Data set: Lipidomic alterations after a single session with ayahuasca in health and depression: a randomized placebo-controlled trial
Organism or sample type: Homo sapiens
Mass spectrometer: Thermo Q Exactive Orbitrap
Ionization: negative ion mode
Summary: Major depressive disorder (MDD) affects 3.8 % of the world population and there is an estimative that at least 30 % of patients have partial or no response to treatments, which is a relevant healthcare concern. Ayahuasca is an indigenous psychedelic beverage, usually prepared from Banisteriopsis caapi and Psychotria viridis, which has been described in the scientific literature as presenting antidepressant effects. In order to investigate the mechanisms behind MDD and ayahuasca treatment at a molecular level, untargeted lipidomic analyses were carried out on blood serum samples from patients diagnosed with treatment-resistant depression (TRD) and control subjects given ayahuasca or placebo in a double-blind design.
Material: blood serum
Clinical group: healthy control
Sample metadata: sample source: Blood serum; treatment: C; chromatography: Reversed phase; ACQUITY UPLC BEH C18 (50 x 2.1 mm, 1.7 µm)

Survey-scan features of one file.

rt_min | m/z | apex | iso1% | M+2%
1.91 | 627.0178 | 2.1e5 | - | -
1.91 | 389.0763 | 1.5e5 | - | -
1.91 | 194.9886 | 1.5e5 | - | -
1.91 | 155.0324 | 1.5e5 | - | -
1.91 | 300.0095 | 1.5e5 | - | -
1.91 | 198.9755 | 1.3e5 | - | -
1.91 | 113.0609 | 1.3e5 | - | -
1.91 | 446.9817 | 1.3e5 | - | -
1.91 | 333.1554 | 1.3e5 | - | -
1.91 | 357.1916 | 1.2e5 | - | -
1.91 | 299.1500 | 1.2e5 | - | -
1.91 | 445.2443 | 1.2e5 | - | -
1.91 | 522.8980 | 1.2e5 | - | -
1.91 | 276.9919 | 1.2e5 | - | -
1.91 | 329.1605 | 1.2e5 | - | -
1.91 | 366.9932 | 1.2e5 | - | -
1.91 | 307.9971 | 1.1e5 | - | -
1.91 | 660.8953 | 1.1e5 | - | -
1.91 | 431.2281 | 1.1e5 | - | -
1.91 | 401.2180 | 1.0e5 | - | -
1.91 | 193.0868 | 9.1e4 | - | -
1.91 | 393.1713 | 9.0e4 | - | -
1.91 | 375.2024 | 8.6e4 | - | -
1.91 | 429.2131 | 8.2e4 | - | -
1.91 | 301.1293 | 8.0e4 | - | -
1.91 | 257.1030 | 7.4e4 | - | -
1.91 | 285.1346 | 7.4e4 | - | -
1.92 | 280.9788 | 4.3e5 | - | -
1.92 | 526.9879 | 3.3e5 | - | -
1.92 | 255.9603 | 3.2e5 | - | -
1.92 | 686.9581 | 3.1e5 | - | -
1.92 | 364.9783 | 2.8e5 | - | -
1.92 | 492.9902 | 2.6e5 | - | -
1.92 | 574.9935 | 2.6e5 | - | -
1.92 | 282.9756 | 2.3e5 | - | -
1.92 | 528.9572 | 2.3e5 | - | -
1.92 | 664.9218 | 2.3e5 | - | -
1.92 | 664.9761 | 2.2e5 | - | -
1.92 | 256.9579 | 2.0e5 | - | -
1.92 | 440.9977 | 2.0e5 | - | -
1.92 | 649.0088 | 1.9e5 | - | -
1.92 | 537.3468 | 1.7e5 | - | -
1.92 | 297.0079 | 1.6e5 | - | -
1.92 | 327.0003 | 1.5e5 | - | -
1.92 | 461.2396 | 1.3e5 | - | -
1.92 | 197.0204 | 1.3e5 | - | -
1.92 | 404.9514 | 9.6e4 | - | -
1.92 | 489.2711 | 9.6e4 | - | -
1.92 | 225.9944 | 9.5e4 | - | -
1.92 | 518.8715 | 8.4e4 | - | -
1.92 | 403.2334 | 7.9e4 | - | -
1.93 | 200.9451 | 4.8e5 | - | -
1.93 | 336.9096 | 4.1e5 | - | -
1.93 | 582.9195 | 3.6e5 | 23 | -
1.93 | 118.9696 | 3.5e5 | - | -
1.93 | 301.2175 | 3.0e5 | - | -
1.93 | 358.9949 | 2.5e5 | - | -
1.93 | 129.9759 | 2.5e5 | - | -
1.93 | 194.9397 | 2.4e5 | - | -
1.93 | 560.9365 | 2.1e5 | - | -
1.93 | 417.2127 | 1.6e5 | - | -
1.93 | 426.9332 | 1.6e5 | - | -
1.93 | 314.9820 | 1.6e5 | - | -
1.93 | 331.0000 | 1.5e5 | - | -
1.93 | 176.9292 | 1.5e5 | - | -
1.93 | 578.8929 | 1.5e5 | - | -
1.93 | 178.0446 | 1.1e5 | - | -
1.93 | 547.3115 | 1.1e5 | - | -
1.93 | 600.8746 | 9.8e4 | - | -
1.93 | 389.1813 | 8.9e4 | - | -
1.93 | 200.9725 | 7.9e4 | - | -
1.93 | 278.9396 | 7.2e4 | - | -
1.95 | 238.9940 | 1.7e5 | - | -
1.95 | 449.0980 | 9.9e4 | - | -
1.95 | 578.8388 | 9.3e4 | - | -
1.95 | 123.0564 | 7.8e4 | - | -
1.96 | 496.8898 | 2.5e5 | - | -
1.96 | 616.8230 | 8.6e4 | - | -
1.97 | 239.0954 | 7.5e4 | - | -
1.98 | 414.8869 | 4.1e5 | - | -
1.98 | 121.9441 | 4.1e5 | - | -
1.98 | 197.9631 | 3.1e5 | - | -
1.98 | 174.0020 | 1.4e5 | - | -
1.99 | 144.0277 | 1.8e5 | - | -
1.99 | 230.0280 | 1.4e5 | - | -
1.99 | 474.9081 | 8.6e4 | - | -
2.03 | 125.9000 | 1.2e5 | - | -
2.05 | 247.1701 | 1.5e5 | - | -
2.09 | 146.9598 | 1.3e5 | - | -
2.09 | 359.2200 | 8.3e4 | - | -
2.11 | 156.9441 | 3.7e5 | - | -
2.11 | 156.9515 | 8.9e4 | - | -
2.12 | 415.8869 | 8.5e4 | - | -
2.13 | 146.9717 | 1.4e5 | - | -
2.14 | 352.9487 | 1.1e5 | - | -
2.17 | 654.8078 | 8.8e4 | - | -
2.18 | 309.2048 | 1.8e5 | - | -
2.18 | 323.1894 | 9.9e4 | - | -
2.18 | 172.9501 | 8.8e4 | - | -
2.23 | 409.2359 | 1.8e5 | - | -
2.23 | 154.0146 | 7.4e4 | - | -
2.27 | 402.9997 | 7.7e4 | - | -
2.28 | 330.9018 | 1.9e5 | - | -
2.28 | 412.9048 | 1.5e5 | - | -
2.28 | 430.8607 | 1.1e5 | - | -
2.28 | 111.0200 | 7.7e4 | - | -
2.29 | 270.9351 | 1.6e5 | - | -
2.29 | 162.9398 | 1.2e5 | - | -
2.29 | 352.9380 | 1.2e5 | - | -
2.29 | 408.8793 | 1.1e5 | - | -
2.30 | 146.9720 | 1.2e5 | - | -
2.32 | 238.9939 | 1.8e5 | - | -
2.32 | 142.9751 | 1.5e5 | - | -
2.34 | 330.9559 | 1.3e5 | - | -
2.36 | 125.9001 | 9.7e4 | - | -
2.38 | 141.0119 | 2.9e5 | - | -
2.40 | 307.1224 | 9.8e4 | - | -
2.40 | 172.9656 | 8.3e4 | - | -
2.43 | 140.9723 | 1.4e5 | - | -
2.43 | 165.0408 | 7.2e4 | - | -
2.46 | 141.0112 | 2.9e5 | - | -
2.46 | 335.2205 | 8.5e4 | - | -
2.46 | 172.9500 | 8.2e4 | - | -
2.48 | 334.9928 | 8.4e4 | - | -
2.49 | 125.9000 | 9.5e4 | - | -
2.51 | 141.0621 | 1.4e5 | - | -
2.51 | 187.1340 | 9.2e4 | - | -
2.52 | 494.8280 | 1.0e5 | - | -
2.54 | 274.9718 | 3.6e5 | - | -
2.54 | 218.9633 | 9.8e4 | - | -
2.56 | 467.3126 | 1.6e5 | - | -
2.57 | 312.8988 | 3.0e5 | - | -
2.57 | 628.7460 | 7.5e4 | - | -
2.59 | 155.1077 | 9.9e4 | - | -
2.61 | 265.1479 | 8.2e4 | - | -
2.61 | 257.1031 | 7.4e4 | - | -
2.62 | 136.9360 | 7.7e4 | - | -
2.64 | 396.1463 | 7.3e4 | - | -
2.65 | 393.9042 | 1.9e5 | - | -
2.65 | 435.8610 | 1.3e5 | - | -
2.66 | 385.2358 | 2.3e5 | 27 | -
2.66 | 399.2208 | 1.2e5 | - | -
2.66 | 146.9183 | 7.3e4 | - | -
2.67 | 300.9121 | 8.8e4 | - | -
2.67 | 131.0614 | 8.4e4 | - | -
2.69 | 141.0114 | 3.3e5 | - | -
2.69 | 146.9599 | 1.3e5 | - | -
2.69 | 172.9500 | 9.1e4 | - | -
2.69 | 452.8725 | 7.9e4 | - | -
2.70 | 144.0278 | 1.1e5 | - | -
2.70 | 129.0194 | 9.4e4 | - | -
2.71 | 654.8080 | 1.0e5 | - | -
2.72 | 572.8053 | 1.4e5 | 39 | -
2.75 | 243.1601 | 8.0e4 | - | -
2.76 | 431.3013 | 7.9e4 | - | -
2.77 | 141.0613 | 1.4e5 | - | -
2.81 | 234.9758 | 1.0e5 | - | -
2.82 | 371.8682 | 2.0e5 | - | -
2.82 | 125.9002 | 8.9e4 | - | -
2.83 | 375.8940 | 1.9e5 | - | -
2.85 | 293.8911 | 3.6e5 | - | -
2.85 | 332.8839 | 1.4e5 | - | -
2.86 | 235.9210 | 8.1e4 | - | -
2.87 | 139.0231 | 7.9e4 | - | -
2.87 | 352.8570 | 7.2e4 | - | -
2.88 | 140.9722 | 1.4e5 | - | -
2.88 | 448.8462 | 1.1e5 | - | -
2.88 | 282.9482 | 7.6e4 | - | -
2.91 | 141.0627 | 1.3e5 | - | -
2.91 | 146.9597 | 1.1e5 | - | -
2.91 | 534.8203 | 9.7e4 | - | -
2.91 | 470.8281 | 8.5e4 | - | -
2.91 | 131.0350 | 7.4e4 | - | -
2.92 | 311.9016 | 4.0e5 | - | -
2.92 | 125.9001 | 1.0e5 | - | -
2.93 | 314.8734 | 1.0e5 | - | -
2.93 | 293.9455 | 1.0e5 | - | -
2.93 | 229.1080 | 8.7e4 | - | -
2.93 | 173.0455 | 7.3e4 | - | -
2.95 | 512.8384 | 1.5e5 | - | -
2.95 | 279.2476 | 8.2e4 | - | -
2.97 | 434.8612 | 4.2e5 | - | -
2.97 | 141.0113 | 2.9e5 | - | -
2.97 | 146.9597 | 1.1e5 | - | -
2.97 | 453.1985 | 9.6e4 | - | -
2.97 | 161.0456 | 9.2e4 | - | -
2.97 | 172.9502 | 8.0e4 | - | -
2.98 | 117.0194 | 7.4e4 | - | -
3.00 | 294.8882 | 2.6e5 | - | -
3.00 | 467.3125 | 1.4e5 | - | -
3.00 | 145.0870 | 8.4e4 | - | -
3.00 | 172.9655 | 8.1e4 | - | -
3.00 | 294.9425 | 7.3e4 | - | -
3.01 | 430.8355 | 1.7e5 | - | -
3.01 | 372.8651 | 1.6e5 | - | -
3.02 | 508.8127 | 1.2e5 | - | -
3.02 | 253.1444 | 7.3e4 | - | -
3.03 | 392.9063 | 3.5e5 | - | -
3.03 | 142.9751 | 7.9e4 | - | -
3.04 | 274.8795 | 8.5e4 | - | -
